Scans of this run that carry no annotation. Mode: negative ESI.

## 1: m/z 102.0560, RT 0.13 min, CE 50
[54.724, 100] [61.988, 79] [84.824, 73] [102.056, 86]

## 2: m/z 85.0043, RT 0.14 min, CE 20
[52.764, 100] [62.250, 92]

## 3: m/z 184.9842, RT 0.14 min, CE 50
[55.653, 40] [109.428, 43] [110.488, 42] [118.992, 100] [184.983, 84]

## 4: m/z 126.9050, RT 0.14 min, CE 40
[59.014, 3] [61.988, 2] [97.130, 2] [126.905, 100]

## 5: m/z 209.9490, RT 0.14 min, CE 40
[61.988, 100] [84.991, 16] [201.072, 17] [202.079, 64] [203.087, 58] [209.949, 27]

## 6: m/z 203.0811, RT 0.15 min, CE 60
[59.014, 100] [161.013, 3] [201.071, 12]

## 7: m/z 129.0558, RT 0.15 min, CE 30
[56.385, 90] [58.442, 97] [64.031, 95] [94.137, 91] [101.078, 100]

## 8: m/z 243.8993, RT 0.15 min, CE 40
[61.988, 100] [145.037, 4] [148.914, 4] [197.906, 21] [201.072, 24] [202.079, 82] [203.087, 79] [222.225, 4] [243.900, 13]

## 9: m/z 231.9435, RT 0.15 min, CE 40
[61.988, 70] [127.985, 5] [146.966, 21] [201.071, 22] [202.079, 100] [203.087, 96] [213.131, 5]

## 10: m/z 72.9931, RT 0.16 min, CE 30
[53.854, 32] [72.993, 100]

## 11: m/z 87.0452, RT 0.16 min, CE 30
[56.545, 33] [70.256, 34] [71.908, 37] [87.045, 100]

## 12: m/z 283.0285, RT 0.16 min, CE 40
[59.014, 41] [201.025, 32] [201.071, 38] [202.079, 96] [203.087, 100]

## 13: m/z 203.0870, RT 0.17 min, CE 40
[59.014, 100] [125.161, 2] [159.035, 4] [164.807, 2] [201.072, 15] [203.087, 44]

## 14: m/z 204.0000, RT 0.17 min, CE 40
[59.014, 10] [61.988, 100] [62.991, 4] [201.071, 23] [202.079, 77]

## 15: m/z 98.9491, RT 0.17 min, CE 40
[59.014, 7] [84.078, 3] [98.949, 100]

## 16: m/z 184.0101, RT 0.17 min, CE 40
[52.806, 41] [53.212, 44] [75.124, 43] [102.440, 46] [184.010, 100]

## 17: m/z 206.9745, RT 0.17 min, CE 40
[61.988, 100] [129.057, 5] [134.088, 5] [151.999, 5] [166.866, 5] [201.072, 24] [202.079, 100] [203.087, 91] [206.974, 9]

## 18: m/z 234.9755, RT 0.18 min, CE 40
[59.014, 100] [116.929, 7] [133.969, 6] [194.982, 64] [201.073, 26] [202.079, 93] [203.087, 94]

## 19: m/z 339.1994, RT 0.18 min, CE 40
[183.012, 20] [201.071, 27] [202.057, 2] [202.079, 100] [203.087, 89] [339.199, 48]

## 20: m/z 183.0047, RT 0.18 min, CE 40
[61.988, 24] [83.025, 18] [123.009, 22] [137.012, 21] [183.005, 100]

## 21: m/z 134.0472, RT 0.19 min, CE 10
[50.969, 1] [134.047, 100]

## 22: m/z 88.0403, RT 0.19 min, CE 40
[76.966, 3] [82.972, 3] [88.040, 100]

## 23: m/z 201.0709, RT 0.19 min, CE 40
[59.014, 100] [157.036, 4] [159.015, 3] [201.072, 4]

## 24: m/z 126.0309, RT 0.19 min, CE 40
[63.870, 22] [86.293, 19] [93.610, 20] [126.031, 100]

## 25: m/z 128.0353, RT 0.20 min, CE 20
[88.978, 3] [128.035, 100]

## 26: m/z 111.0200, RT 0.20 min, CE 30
[111.020, 100] [111.030, 16]

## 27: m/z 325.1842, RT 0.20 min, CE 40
[161.011, 6] [183.012, 18] [201.027, 4] [201.072, 28] [202.079, 100] [203.051, 4] [203.087, 95] [304.160, 3] [325.184, 38]

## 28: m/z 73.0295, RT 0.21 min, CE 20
[54.688, 100]

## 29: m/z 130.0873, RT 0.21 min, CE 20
[61.988, 26] [130.087, 100]

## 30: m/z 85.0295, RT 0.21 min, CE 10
[57.993, 100] [85.030, 95]

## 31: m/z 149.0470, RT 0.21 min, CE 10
[61.988, 58] [63.993, 49] [120.032, 14] [131.822, 12] [149.047, 100]

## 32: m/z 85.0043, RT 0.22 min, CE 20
[50.189, 100] [59.602, 86] [83.500, 91]

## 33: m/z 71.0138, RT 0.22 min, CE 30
[71.014, 100]

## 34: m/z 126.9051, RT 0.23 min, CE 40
[50.837, 1] [59.014, 3] [126.905, 100]

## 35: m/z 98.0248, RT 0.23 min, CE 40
[50.446, 10] [56.163, 10] [90.019, 9] [98.025, 100]

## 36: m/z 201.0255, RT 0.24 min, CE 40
[59.014, 100] [60.017, 10] [61.989, 3] [100.991, 2] [116.929, 6] [158.037, 3] [160.017, 3] [201.029, 2]

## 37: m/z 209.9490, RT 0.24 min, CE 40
[61.988, 100] [84.991, 15] [201.072, 30] [202.079, 100] [202.979, 5] [203.087, 100] [209.949, 29]

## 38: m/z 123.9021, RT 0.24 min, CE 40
[79.958, 21] [85.007, 8] [123.902, 100]

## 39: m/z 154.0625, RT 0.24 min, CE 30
[59.550, 73] [78.864, 62] [112.052, 100] [154.062, 61]

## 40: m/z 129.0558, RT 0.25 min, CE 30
[101.873, 83] [129.056, 100]

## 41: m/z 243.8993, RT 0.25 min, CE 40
[61.988, 68] [197.908, 10] [201.071, 32] [202.079, 100] [203.087, 87] [243.899, 9]

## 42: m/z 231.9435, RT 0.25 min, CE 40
[59.014, 4] [61.988, 54] [78.933, 3] [94.879, 3] [146.966, 13] [185.100, 4] [201.071, 37] [202.079, 98] [203.087, 100] [216.090, 4]

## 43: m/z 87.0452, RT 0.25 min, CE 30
[54.803, 49] [73.273, 47] [87.045, 100]

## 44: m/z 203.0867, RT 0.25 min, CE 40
[59.014, 100] [61.965, 3] [80.872, 3] [100.915, 3] [131.053, 2] [136.169, 3] [159.033, 5] [201.072, 23] [203.087, 65]

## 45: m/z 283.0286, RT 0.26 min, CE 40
[59.014, 27] [201.026, 28] [201.072, 29] [202.079, 100] [203.087, 98]

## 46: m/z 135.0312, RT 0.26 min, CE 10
[108.032, 21] [135.031, 100]

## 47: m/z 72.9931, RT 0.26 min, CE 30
[50.431, 31] [52.109, 33] [61.521, 30] [72.993, 100]

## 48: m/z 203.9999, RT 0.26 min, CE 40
[59.014, 10] [61.988, 100] [83.895, 4] [201.072, 34] [202.079, 97]

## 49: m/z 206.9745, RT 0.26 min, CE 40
[61.988, 70] [201.072, 32] [202.058, 3] [202.079, 100] [203.087, 89] [206.975, 7]

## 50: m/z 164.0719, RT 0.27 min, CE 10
[51.031, 71] [51.703, 70] [53.720, 70] [58.785, 62] [84.054, 73] [88.845, 74] [164.071, 100]

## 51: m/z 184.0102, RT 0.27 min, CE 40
[52.069, 72] [72.140, 75] [84.409, 70] [84.620, 75] [184.010, 100]

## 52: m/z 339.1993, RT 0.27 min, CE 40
[183.012, 24] [197.029, 4] [201.072, 34] [202.079, 100] [203.087, 96] [339.200, 57]

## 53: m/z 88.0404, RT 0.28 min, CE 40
[60.360, 3] [88.040, 100]

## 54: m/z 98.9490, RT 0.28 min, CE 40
[59.014, 7] [82.089, 2] [98.949, 100]

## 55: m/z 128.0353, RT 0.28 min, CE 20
[98.284, 3] [98.713, 3] [113.380, 3] [128.035, 100]

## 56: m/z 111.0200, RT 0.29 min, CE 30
[55.684, 7] [59.661, 7] [63.106, 8] [111.020, 100]

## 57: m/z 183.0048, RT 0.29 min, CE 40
[61.988, 50] [95.901, 22] [106.919, 34] [153.007, 37] [183.005, 100]

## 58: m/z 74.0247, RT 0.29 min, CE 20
[58.265, 3] [69.035, 3] [74.025, 100]

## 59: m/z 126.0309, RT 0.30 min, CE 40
[55.030, 29] [126.030, 100]

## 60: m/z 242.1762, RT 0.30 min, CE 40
[61.988, 5] [71.893, 4] [97.974, 5] [145.026, 4] [201.072, 25] [202.055, 8] [202.079, 96] [203.051, 5] [203.087, 100] [242.176, 8]

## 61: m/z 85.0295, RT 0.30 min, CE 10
[57.993, 76] [85.030, 100]

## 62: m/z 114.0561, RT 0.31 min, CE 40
[114.020, 12] [114.056, 100]

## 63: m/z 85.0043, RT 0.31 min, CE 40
[51.210, 100] [64.886, 84] [68.390, 96] [69.658, 99] [73.627, 95]

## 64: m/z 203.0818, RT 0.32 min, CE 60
[59.014, 100] [83.915, 3] [169.964, 3] [201.072, 24]

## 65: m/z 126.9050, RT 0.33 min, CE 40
[59.014, 3] [59.926, 1] [126.905, 100]

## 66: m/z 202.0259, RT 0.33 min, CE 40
[59.014, 100] [60.017, 10] [61.988, 3] [116.929, 7] [146.899, 3] [149.871, 2] [158.038, 5] [202.028, 12]

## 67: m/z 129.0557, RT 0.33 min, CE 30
[61.690, 80] [66.618, 100]

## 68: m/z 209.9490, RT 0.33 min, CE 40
[52.929, 3] [61.988, 94] [84.991, 13] [178.876, 4] [201.050, 4] [201.071, 24] [202.057, 3] [202.079, 100] [203.087, 100] [209.949, 26]

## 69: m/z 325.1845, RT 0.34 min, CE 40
[183.012, 20] [201.071, 34] [202.079, 96] [203.087, 100] [325.185, 42]

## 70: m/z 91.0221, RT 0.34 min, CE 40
[59.967, 10] [74.991, 94] [91.022, 100]

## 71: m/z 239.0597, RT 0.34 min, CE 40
[59.014, 4] [61.988, 3] [74.991, 10] [91.022, 9] [93.002, 3] [149.010, 5] [201.071, 10] [202.079, 34] [203.087, 35] [223.028, 100]

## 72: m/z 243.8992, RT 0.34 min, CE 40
[61.988, 69] [101.934, 3] [155.059, 4] [197.906, 10] [201.072, 28] [202.079, 100] [203.087, 85] [243.901, 11]

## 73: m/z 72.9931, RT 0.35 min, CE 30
[58.786, 21] [71.186, 21] [72.993, 100]

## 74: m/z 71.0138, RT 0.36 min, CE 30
[54.716, 19] [56.055, 22] [65.633, 21] [67.397, 19] [71.014, 100]

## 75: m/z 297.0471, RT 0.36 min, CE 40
[149.009, 40] [201.072, 24] [202.079, 100] [203.087, 92] [264.986, 13] [281.018, 6] [297.048, 49]

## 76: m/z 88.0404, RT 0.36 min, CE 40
[61.555, 3] [88.041, 100]

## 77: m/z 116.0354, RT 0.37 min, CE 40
[99.926, 100]

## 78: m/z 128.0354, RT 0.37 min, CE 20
[51.599, 3] [53.695, 3] [54.470, 3] [91.651, 2] [128.035, 100]

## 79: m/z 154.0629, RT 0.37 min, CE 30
[63.075, 32] [75.098, 34] [112.052, 52] [139.041, 55] [154.063, 100]

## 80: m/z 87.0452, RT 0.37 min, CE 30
[57.034, 49] [83.732, 47] [87.045, 100]

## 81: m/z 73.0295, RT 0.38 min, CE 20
[50.129, 100] [50.663, 91] [51.059, 87]

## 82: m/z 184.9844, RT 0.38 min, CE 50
[73.913, 57] [118.993, 100] [151.124, 52] [155.086, 47]

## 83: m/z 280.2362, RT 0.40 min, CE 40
[201.071, 4] [202.079, 11] [203.087, 11] [262.224, 1] [280.236, 100]

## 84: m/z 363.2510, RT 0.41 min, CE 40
[59.014, 25] [201.071, 8] [202.079, 28] [203.087, 29] [281.249, 100] [363.250, 15]

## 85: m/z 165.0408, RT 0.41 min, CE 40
[74.991, 6] [91.022, 6] [93.001, 12] [149.010, 100] [165.041, 26]

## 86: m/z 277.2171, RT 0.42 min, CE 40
[59.014, 4] [69.942, 3] [112.025, 3] [176.930, 4] [201.071, 20] [202.079, 83] [202.978, 5] [203.087, 72] [217.793, 3] [277.217, 100]

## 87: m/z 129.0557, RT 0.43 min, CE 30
[56.640, 46] [120.008, 52] [129.056, 100]

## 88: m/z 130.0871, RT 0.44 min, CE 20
[61.989, 22] [130.087, 100]

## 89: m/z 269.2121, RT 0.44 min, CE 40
[201.071, 35] [202.079, 100] [202.978, 5] [203.048, 3] [203.087, 97] [225.223, 4] [251.086, 3] [269.213, 91]

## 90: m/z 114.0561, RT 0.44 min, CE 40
[71.113, 9] [114.056, 100]

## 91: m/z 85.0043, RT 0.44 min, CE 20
[52.178, 100]

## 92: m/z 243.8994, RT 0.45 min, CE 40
[57.890, 3] [61.988, 93] [92.979, 3] [197.907, 15] [201.072, 31] [202.079, 100] [202.978, 4] [203.087, 91] [243.899, 13]

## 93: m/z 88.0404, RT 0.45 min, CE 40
[52.585, 3] [65.543, 3] [88.040, 100]

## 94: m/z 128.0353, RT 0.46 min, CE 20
[90.859, 3] [128.035, 100]

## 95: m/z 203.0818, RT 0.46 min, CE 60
[50.963, 3] [59.014, 100] [61.018, 4] [78.031, 3] [155.029, 3] [201.071, 33]

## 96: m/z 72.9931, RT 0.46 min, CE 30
[72.993, 11] [73.030, 100]

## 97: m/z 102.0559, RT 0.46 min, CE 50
[61.988, 100] [73.219, 60] [83.176, 54] [93.607, 52] [102.056, 52]

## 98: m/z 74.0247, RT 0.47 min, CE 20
[64.101, 3] [74.025, 100]

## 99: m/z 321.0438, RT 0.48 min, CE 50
[61.989, 5] [79.958, 7] [119.050, 7] [120.053, 5] [121.030, 14] [122.033, 9] [201.072, 31] [202.079, 100] [203.087, 98] [242.091, 9]

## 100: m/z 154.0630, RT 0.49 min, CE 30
[75.786, 43] [79.313, 46] [112.052, 75] [138.641, 38] [138.729, 43] [154.063, 100]

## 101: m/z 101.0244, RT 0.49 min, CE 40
[56.624, 93] [64.201, 100] [68.693, 95] [74.533, 93]

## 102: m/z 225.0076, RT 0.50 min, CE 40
[74.991, 10] [76.970, 2] [93.001, 4] [150.988, 6] [201.071, 14] [202.079, 36] [203.087, 39] [208.976, 84] [225.007, 100]

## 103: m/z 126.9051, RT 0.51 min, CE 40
[59.014, 6] [76.056, 2] [126.905, 100]

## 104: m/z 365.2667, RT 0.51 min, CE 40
[50.012, 3] [59.014, 37] [201.025, 17] [201.071, 32] [202.079, 89] [203.087, 94] [283.264, 100] [289.926, 4] [365.267, 21]

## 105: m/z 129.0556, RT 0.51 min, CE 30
[79.764, 60] [92.646, 63] [129.056, 100]

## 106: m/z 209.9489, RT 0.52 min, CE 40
[61.988, 73] [84.991, 18] [201.070, 26] [202.079, 100] [203.087, 89] [209.950, 14]

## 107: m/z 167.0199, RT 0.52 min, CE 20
[74.991, 4] [93.002, 5] [148.975, 2] [149.010, 100] [150.989, 23] [167.020, 56]

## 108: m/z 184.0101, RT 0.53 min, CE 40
[59.088, 78] [68.359, 72] [80.233, 78] [89.869, 84] [110.262, 70] [113.304, 65] [139.474, 76] [184.011, 100]

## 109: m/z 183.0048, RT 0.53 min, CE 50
[52.580, 66] [63.455, 70] [110.277, 63] [118.993, 100] [131.775, 66] [181.096, 59]

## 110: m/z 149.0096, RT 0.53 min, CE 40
[61.988, 31] [63.993, 31] [66.010, 9] [74.991, 12] [93.021, 7] [134.024, 18] [149.010, 100]

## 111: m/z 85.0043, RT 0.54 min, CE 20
[52.067, 77] [56.452, 87] [62.218, 100]

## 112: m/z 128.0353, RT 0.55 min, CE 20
[50.219, 3] [95.557, 3] [128.035, 100]

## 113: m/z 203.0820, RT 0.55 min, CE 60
[59.014, 100] [60.954, 3] [61.018, 3] [123.046, 7] [201.071, 31]

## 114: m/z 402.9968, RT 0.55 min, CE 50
[95.599, 3] [100.468, 3] [201.071, 32] [202.079, 98] [203.087, 100] [205.626, 3] [228.519, 3] [234.319, 3] [346.584, 3]

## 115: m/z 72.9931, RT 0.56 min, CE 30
[72.993, 12] [73.030, 100]

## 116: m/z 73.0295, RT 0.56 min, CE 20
[53.269, 100]

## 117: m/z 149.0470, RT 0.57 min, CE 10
[61.988, 58] [63.993, 59] [149.047, 100]

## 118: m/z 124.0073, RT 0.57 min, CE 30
[79.957, 39] [124.008, 100]

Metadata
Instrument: Thermo Orbitrap Exploris 120
Preparation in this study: 25 mg colon homogenized in 80% methanol, extracted at -20°C, dried, reconstituted; HILIC (Atlantis BEH Z-HILIC) LC-MS on Orbitrap Exploris 120, negative ESI, m/z 70-1050; pooled QC.
Run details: run type: pooled QC; method: QC scan range m/z 70-1050; material: Colon; chromatography: HILIC; Atlantis Premier BEH Z-HILIC Column (2.1 × 100 mm, 1.7 μm)
Data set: Untargeted metabolomics of the colon tissues from TIGARf/f mice and TIGARf/fVil1-Cre mice
Repository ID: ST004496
